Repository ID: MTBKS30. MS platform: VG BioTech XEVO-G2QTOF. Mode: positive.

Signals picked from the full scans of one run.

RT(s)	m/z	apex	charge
106	205.032	1.8e2	-
106	151.556	1.7e2	-
106	147.046	1.6e2	-
106	227.095	1.5e2	-
107	234.111	4.5e2	1
107	136.074	4.3e2	-
107	242.628	4.3e2	-
107	242.137	4.2e2	-
107	242.159	3.7e2	-
107	170.045	3.0e2	-
107	480.205	2.6e2	-
107	101.022	2.5e2	-
107	113.962	1.2e2	-
107	259.058	1.1e2	-
108	176.092	4.2e2	-
108	142.123	3.9e2	-
108	421.217	2.1e2	-
108	133.086	1.7e2	-
108	522.217	1.5e2	-
109	174.123	4.7e2	-
109	133.103	3.4e2	-
109	226.071	3.1e2	-
109	93.069	2.4e2	-
109	206.085	2.0e2	-
109	307.086	1.9e2	-
109	632.261	1.6e2	-
109	142.051	1.4e2	-
110	416.193	4.4e2	-
110	388.195	3.3e2	-
110	129.020	2.6e2	-
110	181.053	2.4e2	-
110	449.218	2.0e2	-
110	404.178	1.8e2	-
110	403.680	1.6e2	-
110	279.665	1.4e2	-
110	219.053	1.4e2	-
111	244.082	2.0e2	-
111	281.114	1.8e2	-
111	146.059	5.3e2	-
111	415.210	4.5e2	-
111	306.101	2.6e2	-
111	151.039	1.6e2	-
111	234.117	1.4e2	-
112	189.122	5.0e2	-
112	250.132	2.2e2	-
112	129.136	1.8e2	-
112	135.045	1.8e2	-
112	157.050	1.5e2	-
112	198.076	1.5e2	-
112	278.114	1.5e2	-
112	269.106	1.1e2	-
114	212.092	4.9e2	-
114	309.203	3.1e2	-
114	356.133	3.0e2	-
114	306.153	2.1e2	-
114	205.069	1.9e2	-
114	115.039	1.7e2	-
114	98.060	1.7e2	-
114	188.094	1.6e2	-
114	188.126	1.5e2	-
114	250.127	2.1e2	-
114	405.096	1.6e2	-
115	364.235	4.7e2	-
115	182.986	1.8e2	-
115	259.082	1.3e2	-
115	150.056	1.2e2	-
116	171.064	5.0e2	-
116	125.064	4.4e2	-
116	130.966	4.0e2	-
116	355.103	3.8e2	-
116	202.950	3.0e2	-
116	145.047	2.4e2	-
116	144.099	1.1e2	-
116	144.138	1.1e2	-
116	125.066	4.2e2	-
116	474.105	4.0e2	-
116	232.096	3.7e2	-
116	477.130	2.8e2	-
116	260.104	2.0e2	-
117	148.060	2.1e2	-
117	485.214	1.2e2	-
117	184.060	4.7e2	-
117	291.084	4.6e2	-
117	514.227	2.5e2	-
117	129.099	2.1e2	-
117	111.021	1.3e2	-
117	145.081	1.2e2	-
118	283.165	4.9e2	-
118	265.151	4.7e2	-
118	146.057	3.8e2	-
118	169.978	2.0e2	-
118	220.066	1.9e2	-
118	412.040	1.9e2	-
118	216.091	1.6e2	-
118	306.036	1.3e2	-
119	302.080	2.2e2	-
119	349.100	1.4e2	-
119	138.055	1.3e2	-
119	150.053	2.8e2	-
120	422.112	2.7e2	-
120	212.060	1.9e2	-
120	204.065	1.5e2	-
120	352.141	1.5e2	-
120	148.064	1.5e2	-
120	129.052	1.3e2	-
122	468.153	3.5e2	-
122	193.069	1.4e2	-
122	163.088	1.2e2	-
122	163.080	1.1e2	-
123	85.028	4.8e2	-
123	163.061	4.4e2	-
123	355.098	4.3e2	-
123	209.093	4.2e2	-
123	318.038	3.7e2	-
124	371.145	3.7e2	-
124	129.138	3.4e2	-
124	423.148	2.6e2	-
124	120.081	2.5e2	-
124	475.103	2.3e2	-
124	97.028	2.0e2	-
124	216.082	1.7e2	-
124	114.054	1.6e2	-
124	213.084	1.5e2	-
124	173.083	1.3e2	-
124	259.055	1.3e2	-
125	400.146	5.3e2	-
125	319.049	3.2e2	-
125	455.656	2.6e2	-
125	129.142	2.4e2	-
125	172.578	2.1e2	-
125	153.056	2.1e2	-
125	351.105	2.0e2	-
125	195.113	2.0e2	-
125	307.641	1.8e2	-
125	109.029	1.4e2	-
125	85.065	1.2e2	-
126	538.130	2.3e2	-
126	306.182	1.3e2	-
126	278.107	1.3e2	-
127	195.067	3.2e2	-
127	190.049	3.0e2	-
127	506.134	2.6e2	-
127	362.623	1.5e2	-
127	139.039	4.5e2	-
127	307.137	4.4e2	-
127	225.084	2.8e2	-
127	361.148	2.5e2	-
127	125.060	1.8e2	-
127	171.992	1.6e2	-
127	454.646	1.5e2	-
127	283.124	1.3e2	-
127	111.019	1.2e2	-
128	411.072	5.3e2	-
128	127.071	4.2e2	-
128	345.146	4.1e2	-
128	607.258	2.3e2	-
128	467.061	1.9e2	-
128	637.219	1.3e2	-
128	192.103	1.2e2	-
130	373.117	4.6e2	-
130	337.092	4.5e2	-
130	467.052	4.4e2	-
130	157.049	4.3e2	-
130	313.093	3.1e2	-
131	623.243	1.4e2	-
131	98.063	1.4e2	-
131	309.095	1.3e2	-
132	115.087	3.7e2	-
132	141.959	2.7e2	-
132	125.568	2.2e2	-
132	252.113	1.4e2	-
133	171.066	3.1e2	-
133	427.218	2.2e2	-
133	190.055	1.3e2	-
134	129.054	2.4e2	-
135	181.049	4.6e2	-
135	167.071	3.7e2	-
135	111.043	1.9e2	-
135	146.169	1.2e2	-
137	828.210	5.6e2	-
137	131.049	4.7e2	-
137	289.091	2.8e2	-
137	454.645	2.5e2	-
137	127.038	2.3e2	-
137	186.956	2.1e2	-
138	828.199	4.0e2	-
138	474.096	1.6e2	-
140	554.182	2.9e2	-
140	210.073	2.7e2	-
140	182.982	2.0e2	-
140	295.083	1.9e2	-
140	169.976	1.5e2	-
140	589.231	1.5e2	-
141	195.578	5.2e2	-
141	182.571	2.8e2	-
141	620.259	2.1e2	-
141	829.215	1.9e2	-
141	195.067	1.9e2	-
141	281.146	1.3e2	-
141	248.089	1.3e2	-
142	570.185	4.2e2	-
142	321.147	3.2e2	-
142	555.200	1.5e2	-
143	139.040	4.6e2	-
143	554.204	2.8e2	-
143	306.067	1.9e2	-
143	154.991	1.4e2	-
146	267.136	5.0e2	-
146	115.085	4.2e2	-
147	660.167	3.0e2	-
147	266.122	2.3e2	-
147	232.105	1.3e2	-
148	203.138	5.4e2	-
148	517.159	4.4e2	-
148	658.163	2.8e2	-
148	661.167	2.3e2	-
148	603.227	2.2e2	-
148	167.065	1.8e2	-
148	828.184	1.6e2	-
148	356.112	1.6e2	-
148	373.113	1.6e2	-
148	829.228	1.4e2	-
148	157.046	1.3e2	-
148	175.060	1.2e2	-
149	355.102	5.6e2	-
149	125.062	2.4e2	-
149	158.082	2.2e2	-
149	184.097	1.4e2	-
150	147.042	4.1e2	-
150	182.985	2.8e2	-
150	211.096	1.9e2	-
151	603.215	3.4e2	-
151	1012.251	2.7e2	-
151	110.020	2.7e2	-
151	707.189	1.7e2	-
151	113.963	1.4e2	-
151	148.060	1.1e2	-
151	130.966	3.7e2	-
151	606.224	1.8e2	-
151	1014.244	1.4e2	-
153	105.069	2.8e2	-
153	182.980	2.1e2	-
154	209.155	4.1e2	-
154	249.120	3.7e2	-
154	155.072	2.3e2	-
154	178.049	1.8e2	-
154	145.049	1.8e2	-
154	828.198	1.7e2	-
155	135.101	4.0e2	-
155	202.950	2.7e2	-
155	619.241	3.4e2	-
155	412.159	3.3e2	-
155	146.113	2.0e2	-
155	423.183	1.8e2	-
155	1013.252	1.2e2	-
155	135.043	1.1e2	-
156	1014.279	3.5e2	-
156	146.118	3.0e2	-
156	168.064	2.6e2	-
156	646.229	1.4e2	-
156	146.122	3.1e2	-
156	343.075	1.5e2	-
156	332.129	1.5e2	-
157	852.309	4.9e2	-
157	692.203	3.0e2	-
157	501.149	2.8e2	-
157	110.017	2.5e2	-
157	111.020	2.1e2	-
157	175.057	1.9e2	-
157	115.075	1.8e2	-
157	225.111	1.6e2	-
157	179.069	1.1e2	-
157	224.128	4.4e2	-
157	603.224	4.2e2	-
157	501.137	4.2e2	-
157	518.142	2.5e2	-
157	253.141	1.6e2	-
158	692.177	4.4e2	-
158	169.976	2.5e2	-
158	1014.266	2.5e2	1
158	158.120	1.6e2	-
158	165.090	1.4e2	-
158	174.076	1.3e2	-
158	404.225	5.6e2	-
158	484.202	1.5e2	-
159	1416.372	3.0e2	-
159	142.083	2.0e2	-
159	178.052	2.0e2	-
159	167.066	1.7e2	-
161	183.065	3.0e2	-
161	249.127	2.9e2	-
161	706.186	1.4e2	-
163	320.168	2.9e2	-
163	164.036	2.4e2	-
163	763.116	2.1e2	-
164	167.071	3.3e2	-
164	139.039	3.1e2	-
164	157.052	2.0e2	-
164	346.147	1.5e2	-
165	346.130	5.1e2	-
165	762.102	4.7e2	-
165	403.077	4.1e2	-
165	659.177	3.5e2	-
165	339.153	2.4e2	-
165	1088.742	2.2e2	-
165	663.175	1.7e2	-
165	290.117	1.3e2	-
165	469.109	1.3e2	-
166	735.149	3.8e2	2
166	1117.216	2.2e2	-
166	734.651	2.0e2	-
166	1444.360	1.8e2	-
169	155.070	3.0e2	-
169	726.212	2.6e2	-
169	706.170	2.6e2	-
169	513.103	2.2e2	-
169	674.158	2.0e2	-
169	121.062	1.9e2	-
169	723.190	1.7e2	-
169	169.088	1.1e2	-
170	127.076	2.6e2	-
170	225.111	2.6e2	-
170	1090.739	2.5e2	-
170	488.131	1.5e2	-
170	175.058	1.4e2	-
170	465.135	1.2e2	-
171	469.125	1.8e2	-
172	382.067	2.2e2	-
172	337.091	1.9e2	-
172	161.096	1.4e2	-
174	147.080	2.3e2	-
174	531.112	2.2e2	-
174	404.190	1.7e2	-
174	341.141	1.7e2	-
175	515.167	2.7e2	-
177	666.222	3.2e2	-
177	223.131	2.8e2	-
177	208.103	2.4e2	-
178	323.125	3.6e2	-
178	165.090	2.3e2	-
178	531.146	1.7e2	-
178	154.988	1.6e2	-
178	167.104	1.3e2	-
179	153.055	2.7e2	-
179	341.131	2.5e2	-
179	871.233	2.5e2	1
179	603.220	2.1e2	-
179	145.048	1.3e2	-
179	186.954	1.2e2	-
180	659.150	1.4e2	-
180	389.152	1.2e2	-
181	153.126	3.1e2	-
181	417.160	2.5e2	-
181	130.160	2.4e2	-
181	705.150	1.5e2	-
181	487.147	1.4e2	-
184	193.074	1.2e2	-
184	1061.276	1.1e2	-
185	354.089	4.7e2	-
185	358.110	3.2e2	-
185	737.157	3.2e2	-
187	500.131	2.7e2	-
187	551.618	2.4e2	-
187	227.096	1.8e2	-
187	111.043	1.4e2	-
187	684.241	1.3e2	-
187	488.138	1.2e2	-
188	388.144	4.2e2	-
188	310.147	4.0e2	-
188	586.246	2.9e2	-
188	171.099	1.4e2	-
188	127.077	1.2e2	-
188	129.056	1.1e2	-
189	147.043	4.1e2	-
189	426.174	2.5e2	-
189	191.145	2.1e2	-
189	139.038	2.0e2	-
190	303.104	3.5e2	-
190	664.207	2.3e2	-
190	343.075	2.3e2	-
190	871.250	2.1e2	-
190	579.218	2.0e2	-
190	133.103	1.4e2	-
192	440.154	4.5e2	-
192	354.093	2.5e2	-
192	536.141	1.6e2	-
192	129.090	1.2e2	-
193	422.136	4.3e2	1
193	149.097	2.4e2	-
193	155.105	1.7e2	-
194	473.254	5.4e2	-
194	443.231	2.7e2	-
194	429.157	2.6e2	-
194	148.060	1.3e2	-
195	207.067	4.1e2	-
195	97.028	2.7e2	-
195	121.064	2.3e2	-
195	1063.306	1.5e2	-
195	277.121	1.5e2	-
196	163.060	3.0e2	-
